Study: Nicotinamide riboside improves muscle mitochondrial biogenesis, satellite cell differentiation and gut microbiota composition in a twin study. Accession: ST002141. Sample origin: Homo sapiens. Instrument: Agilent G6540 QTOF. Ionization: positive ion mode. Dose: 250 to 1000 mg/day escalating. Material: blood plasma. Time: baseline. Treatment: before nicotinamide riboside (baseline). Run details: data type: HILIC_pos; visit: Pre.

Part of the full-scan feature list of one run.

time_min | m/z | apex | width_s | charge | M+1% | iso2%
0.08 | 245.193 | 8.0e2 | 3 | - | - | -
0.10 | 396.354 | 4.6e2 | 4 | - | - | -
0.12 | 277.199 | 6.5e2 | 18 | - | - | -
0.12 | 429.340 | 5.7e2 | 20 | - | - | -
0.12 | 211.171 | 4.5e2 | 4 | - | - | -
0.12 | 327.198 | 4.0e2 | 6 | - | - | -
0.13 | 176.144 | 7.5e2 | 4 | - | - | -
0.13 | 280.239 | 5.0e2 | 7 | - | - | -
0.13 | 147.055 | 4.4e2 | 3 | - | - | -
0.14 | 300.225 | 4.7e2 | 7 | - | - | -
0.14 | 280.266 | 4.0e2 | 4 | - | - | -
0.15 | 572.459 | 3.9e2 | 4 | - | - | -
0.17 | 216.196 | 6.3e2 | 8 | - | - | -
0.17 | 484.407 | 5.3e2 | 6 | - | - | -
0.17 | 174.126 | 4.6e2 | 9 | - | - | -
0.17 | 228.229 | 4.2e2 | 4 | - | - | -
0.19 | 325.204 | 5.7e2 | 4 | - | - | -
0.19 | 156.114 | 5.4e2 | 8 | - | - | -
0.19 | 349.291 | 4.7e2 | 10 | - | - | -
0.19 | 240.173 | 4.0e2 | 6 | - | - | -
0.19 | 675.676 | 4.0e2 | 16 | - | - | -
0.19 | 182.963 | 3.8e2 | 7 | - | - | -
0.20 | 167.156 | 5.4e2 | 9 | - | - | -
0.20 | 645.492 | 4.7e2 | 9 | - | - | -
0.21 | 472.371 | 4.0e2 | 4 | - | - | -
0.22 | 285.300 | 9.3e2 | 6 | - | - | -
0.22 | 235.133 | 6.8e2 | 4 | - | - | -
0.22 | 133.076 | 4.9e2 | 9 | - | - | -
0.22 | 211.087 | 4.0e2 | 4 | - | - | -
0.23 | 396.359 | 5.4e2 | 5 | - | - | -
0.23 | 153.101 | 4.6e2 | 8 | - | - | -
0.24 | 243.206 | 7.6e2 | 7 | - | - | -
0.24 | 422.348 | 6.6e2 | 7 | - | - | -
0.24 | 325.201 | 5.7e2 | 9 | - | - | -
0.24 | 224.128 | 5.3e2 | 15 | - | - | -
0.24 | 152.117 | 4.5e2 | 10 | - | - | -
0.25 | 209.163 | 5.6e2 | 12 | - | - | -
0.25 | 170.129 | 4.6e2 | 7 | - | - | -
0.26 | 378.322 | 8.7e2 | 16 | - | - | -
0.26 | 369.348 | 4.8e2 | 16 | - | - | -
